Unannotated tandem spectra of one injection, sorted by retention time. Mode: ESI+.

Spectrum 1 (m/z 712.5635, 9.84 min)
[414.308,100]
[339.275,40]
[415.311,33]
[710.546,19]
[321.263,17]
[215.184,14]
[454.300,11]
[340.278,10]
[201.168,8]
[158.083,8]
[161.135,8]
[211.152,7]
[229.199,6]
[416.315,6]

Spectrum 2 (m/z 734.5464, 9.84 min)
[734.545,100]
[454.301,28]
[455.306,8]
[732.527,5]
[268.305,4]
[414.312,4]
[310.330,4]
[673.490,3]
[659.510,2]
[731.539,2]
[436.299,2]
[660.511,2]
[476.277,2]
[311.325,2]

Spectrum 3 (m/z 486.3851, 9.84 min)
[486.385,100]
[208.047,1]
[147.118,1]
[484.354,1]
[360.275,1]
[471.362,1]
[133.085,1]
[121.067,1]
[224.051,1]

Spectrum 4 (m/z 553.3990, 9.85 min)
[313.186,100]
[553.398,51]
[314.189,19]
[263.202,6]
[315.185,6]
[262.258,3]
[312.178,2]

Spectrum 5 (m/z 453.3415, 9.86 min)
[187.040,100]
[453.342,15]
[188.043,11]
[450.300,10]
[205.052,4]
[451.303,4]

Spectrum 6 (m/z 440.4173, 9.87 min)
[258.247,100]
[90.057,20]
[259.248,15]
[254.212,8]
[165.095,7]

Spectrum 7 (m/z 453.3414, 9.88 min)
[187.040,100]
[453.341,13]
[188.044,11]
[450.298,3]
[205.051,3]

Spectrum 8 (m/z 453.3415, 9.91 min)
[187.040,100]
[188.043,12]
[453.342,10]
[450.300,3]
[205.051,2]

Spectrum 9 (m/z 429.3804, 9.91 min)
[165.094,100]
[167.073,23]
[177.094,18]
[163.115,17]
[191.110,17]
[205.126,16]
[166.097,14]
[429.380,13]
[149.098,13]
[151.079,11]
[219.142,10]
[175.116,7]
[233.158,5]
[137.098,5]

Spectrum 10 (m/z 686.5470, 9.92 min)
[355.269,100]
[309.263,95]
[337.258,63]
[430.301,56]
[356.273,29]
[310.266,28]
[412.292,25]
[245.158,20]
[145.104,16]
[338.262,16]
[431.305,15]
[319.249,13]
[227.147,13]
[215.183,10]

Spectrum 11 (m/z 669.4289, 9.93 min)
[669.429,100]
[666.491,10]
[414.306,7]
[667.491,5]
[666.627,5]
[339.273,3]
[667.631,3]
[321.265,2]
[215.187,2]
[201.168,2]
[652.583,2]
[415.309,2]
[147.120,1]
[650.601,1]

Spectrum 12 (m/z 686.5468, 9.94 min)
[309.263,100]
[355.269,88]
[337.259,55]
[430.302,48]
[310.266,27]
[356.272,23]
[245.158,22]
[145.104,21]
[412.291,20]
[338.262,16]
[431.305,15]
[227.147,14]
[149.135,12]
[199.152,11]

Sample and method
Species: Homo sapiens
Mass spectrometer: maXis
Study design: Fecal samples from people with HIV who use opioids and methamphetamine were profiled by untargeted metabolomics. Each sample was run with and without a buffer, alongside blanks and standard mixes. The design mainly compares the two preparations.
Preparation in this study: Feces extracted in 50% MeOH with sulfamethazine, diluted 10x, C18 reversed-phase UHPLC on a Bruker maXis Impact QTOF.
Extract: 50% methanol
Treatment: with buffer
Material: feces
Clinical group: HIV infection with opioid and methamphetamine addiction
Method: C18 RP-UHPLC, Bruker maXis Impact
Study: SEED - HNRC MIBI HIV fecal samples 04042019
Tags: CMI, SEED, HIV, fecal, Human
